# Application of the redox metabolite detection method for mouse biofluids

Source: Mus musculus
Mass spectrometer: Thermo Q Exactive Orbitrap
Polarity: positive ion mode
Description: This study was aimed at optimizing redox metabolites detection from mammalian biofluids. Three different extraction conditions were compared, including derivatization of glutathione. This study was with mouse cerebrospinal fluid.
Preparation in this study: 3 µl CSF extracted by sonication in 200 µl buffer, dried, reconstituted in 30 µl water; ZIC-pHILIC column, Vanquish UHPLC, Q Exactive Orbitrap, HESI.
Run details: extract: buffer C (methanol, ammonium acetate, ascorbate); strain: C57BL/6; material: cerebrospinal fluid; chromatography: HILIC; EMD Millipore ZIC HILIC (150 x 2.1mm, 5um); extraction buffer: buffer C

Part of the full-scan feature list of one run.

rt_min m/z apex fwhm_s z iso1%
4.41 142.086 2.1e4 14 - -
4.44 242.099 7.2e4 27 - -
4.44 157.049 6.4e4 30 - -
4.47 186.076 6.6e4 51 - -
4.47 580.322 3.1e4 20 - -
4.47 183.101 2.6e4 48 - -
4.49 202.034 3.3e4 68 - -
4.49 685.201 2.7e4 15 - -
4.49 489.360 2.5e4 23 - -
4.49 449.293 2.3e4 26 - -
4.52 112.039 3.5e4 23 - -
4.52 271.092 3.4e4 17 - -
4.52 187.071 3.0e4 18 - -
4.52 127.075 2.4e4 24 - -
4.52 150.128 2.4e4 15 - -
4.52 122.060 2.1e4 14 - -
4.52 172.072 2.1e4 12 - -
4.54 173.092 7.8e4 23 - -
4.54 242.066 4.9e4 33 - -
4.54 190.050 3.7e4 107 - -
4.54 306.300 3.1e4 51 - -
4.54 366.114 3.0e4 17 - -
4.54 493.349 3.0e4 21 - -
4.54 279.180 2.4e4 12 - -
4.54 123.080 2.3e4 18 - -
4.54 115.964 2.1e4 14 - -
4.54 166.107 2.0e4 11 - -
4.57 243.061 5.9e4 36 - -
4.57 274.103 5.8e4 60 - -
4.57 400.254 4.6e4 180 - -
4.57 172.141 2.9e4 109 - -
4.57 782.720 2.1e4 12 - -
4.57 685.615 2.0e4 12 - -
4.62 317.149 2.5e4 18 - -
4.62 125.107 2.4e4 27 - -
4.64 199.071 7.8e4 21 - -
4.64 159.157 3.5e4 83 - -
4.64 686.198 2.7e4 8 - -
4.64 792.705 2.5e4 26 - -
4.64 277.179 2.1e4 12 - -
4.67 173.119 3.5e4 21 - -
4.67 138.091 2.5e4 23 - -
4.69 203.055 5.0e4 39 - -
4.69 260.076 3.6e4 36 - -
4.69 118.068 2.7e4 42 - -
4.69 464.143 2.5e4 27 - -
4.69 188.129 2.2e4 39 - -
4.72 226.097 3.1e4 51 - -
4.72 109.101 2.8e4 77 - -
4.72 278.086 2.8e4 17 - -
4.72 445.119 2.5e4 38 - -
4.72 346.310 2.5e4 14 - -
4.72 155.118 2.4e4 86 - -
4.74 218.138 6.0e4 23 - -
4.74 227.125 3.4e4 15 - -
4.74 227.175 2.6e4 26 - -
4.74 189.148 2.2e4 12 - -
4.74 120.044 2.1e4 9 - -
4.77 205.137 3.7e4 125 - -
4.77 344.072 3.7e4 35 - -
4.77 125.096 3.6e4 15 - -
4.77 439.085 3.6e4 32 - -
4.77 160.120 3.0e4 69 - -
4.77 115.075 2.8e4 15 - -
4.77 136.048 2.7e4 11 - -
4.77 477.397 2.3e4 18 - -
4.79 166.072 4.7e4 21 - -
4.79 432.237 3.9e4 287 - -
4.79 132.102 2.3e4 11 - -
4.79 325.102 2.2e4 18 - -
4.79 158.190 2.1e4 23 - -
4.82 372.318 2.2e4 12 - -
4.82 115.964 2.1e4 21 - -
4.84 247.226 2.6e4 15 - -
4.84 126.102 2.3e4 18 - -
4.87 381.090 4.1e4 53 - -
4.87 162.099 3.3e4 103 - -
4.87 236.113 3.0e4 38 - -
4.87 315.118 2.9e4 42 - -
4.87 225.196 2.6e4 30 - -
4.87 337.143 2.1e4 12 - -
4.89 448.349 3.1e4 68 - -
4.89 413.082 2.6e4 24 - -
4.89 469.048 2.4e4 12 - -
4.89 139.075 2.2e4 14 - -
4.89 128.071 1.9e4 12 - -
4.92 111.081 5.3e4 20 - -
4.92 118.086 5.0e4 26 - -
4.92 149.060 3.9e4 56 - -
4.92 304.066 3.5e4 35 - -
4.92 332.005 2.6e4 95 - -
4.92 270.315 2.4e4 54 - -
4.92 369.351 2.1e4 14 - -
4.92 242.284 2.0e4 20 - -
4.92 319.283 1.9e4 14 - -
4.94 453.054 5.6e4 36 - -
4.94 236.124 2.9e4 20 - -
4.94 329.061 2.7e4 21 - -
4.94 297.068 2.5e4 9 - -
4.94 333.299 2.3e4 60 - -
4.97 208.191 3.6e4 121 - -
4.97 240.142 3.4e4 166 - -
4.97 140.080 3.3e4 27 - -
4.97 332.999 2.7e4 50 - -
4.97 142.086 2.7e4 41 - -
4.97 141.051 2.1e4 24 - -
4.97 127.112 2.0e4 14 - -
4.99 241.154 8.7e4 32 - -
4.99 229.154 7.4e4 21 - -
4.99 141.066 6.2e4 44 - -
4.99 221.110 5.9e4 14 - -
4.99 242.222 5.1e4 54 - -
4.99 475.056 4.0e4 44 - -
4.99 533.387 3.8e4 145 - -
4.99 308.279 3.8e4 161 - -
4.99 220.077 3.7e4 24 - -
4.99 476.150 3.7e4 24 - -
4.99 326.378 3.6e4 104 - -
4.99 306.300 3.0e4 68 - -
4.99 275.258 2.8e4 94 - -
4.99 143.040 2.8e4 91 - -
4.99 125.096 2.7e4 89 - -
4.99 212.164 2.7e4 78 - -
4.99 198.112 2.6e4 39 - -
4.99 580.322 2.6e4 27 - -
4.99 127.050 2.5e4 33 - -
4.99 170.165 2.5e4 33 - -
4.99 113.071 2.4e4 21 - -
4.99 90.091 2.3e4 17 - -
4.99 405.299 2.3e4 39 - -
4.99 209.013 2.1e4 24 - -
4.99 111.117 2.1e4 9 - -
4.99 203.143 2.1e4 62 - -
5.02 614.482 4.1e4 21 - -
5.02 400.305 3.8e4 253 - -
5.02 355.116 3.6e4 83 - -
5.02 318.081 3.3e4 27 - -
5.02 621.438 3.1e4 71 - -
5.02 712.643 2.7e4 26 - -
5.02 185.117 2.7e4 56 - -
5.02 255.108 2.4e4 15 - -
5.02 252.123 2.4e4 29 - -
5.02 601.522 2.4e4 27 - -
5.02 193.122 2.4e4 23 - -
5.02 304.205 2.1e4 11 - -
5.04 250.086 6.6e4 232 - -
5.04 153.127 3.1e4 226 - -
5.04 173.119 2.4e4 17 - -
5.04 193.159 2.4e4 68 - -
5.04 115.075 2.3e4 62 - -
5.04 247.226 2.3e4 51 - -
5.04 279.180 1.9e4 14 - -
5.07 215.066 3.6e4 41 - -
5.07 301.139 3.0e4 12 - -
5.09 285.071 5.0e4 45 - -
5.09 122.096 2.5e4 8 - -
5.09 252.034 1.9e4 14 - -
5.12 535.264 3.3e4 75 - -
5.12 138.055 3.3e4 166 - -
5.12 433.109 2.7e4 6 - -
5.12 452.394 2.6e4 18 - -
5.12 141.139 2.4e4 72 - -
5.14 189.073 7.6e4 18 - -
5.14 247.042 3.5e4 35 - -
5.14 352.123 2.7e4 12 - -
5.14 241.128 2.5e4 9 - -
5.14 654.565 2.4e4 12 - -
5.17 196.060 2.6e4 23 - -
5.17 139.087 2.3e4 20 - -
5.17 154.097 2.1e4 30 - -
5.19 187.071 3.9e4 15 - -
5.19 263.110 3.8e4 20 - -
5.19 173.153 3.6e4 116 - -
5.19 172.072 2.8e4 35 - -
5.19 317.149 2.4e4 20 - -
5.19 464.143 2.0e4 11 - -
5.19 249.206 1.9e4 11 - -
5.22 214.071 7.4e4 71 - -
5.22 124.063 4.6e4 21 - -
5.22 157.122 2.8e4 50 - -
5.22 248.076 2.7e4 44 - -
5.22 268.190 2.6e4 45 - -
5.22 84.044 2.6e4 12 - -
5.22 300.201 2.5e4 14 - -
5.22 202.071 2.5e4 21 - -
5.22 166.107 2.0e4 27 - -
5.22 329.159 2.0e4 18 - -
5.24 291.118 4.4e4 18 - -
5.24 182.103 2.9e4 14 - -
5.24 236.124 2.5e4 8 - -
5.24 229.199 2.3e4 27 - -
5.24 118.068 2.0e4 14 - -
5.24 126.066 2.0e4 38 - -
5.24 154.086 1.9e4 12 - -
5.27 112.050 9.4e4 21 - -
5.27 337.145 3.2e4 24 - -
5.27 319.284 2.9e4 29 - -
5.29 183.101 3.5e4 30 - -
5.29 99.055 2.6e4 78 - -
5.29 197.154 2.6e4 72 - -
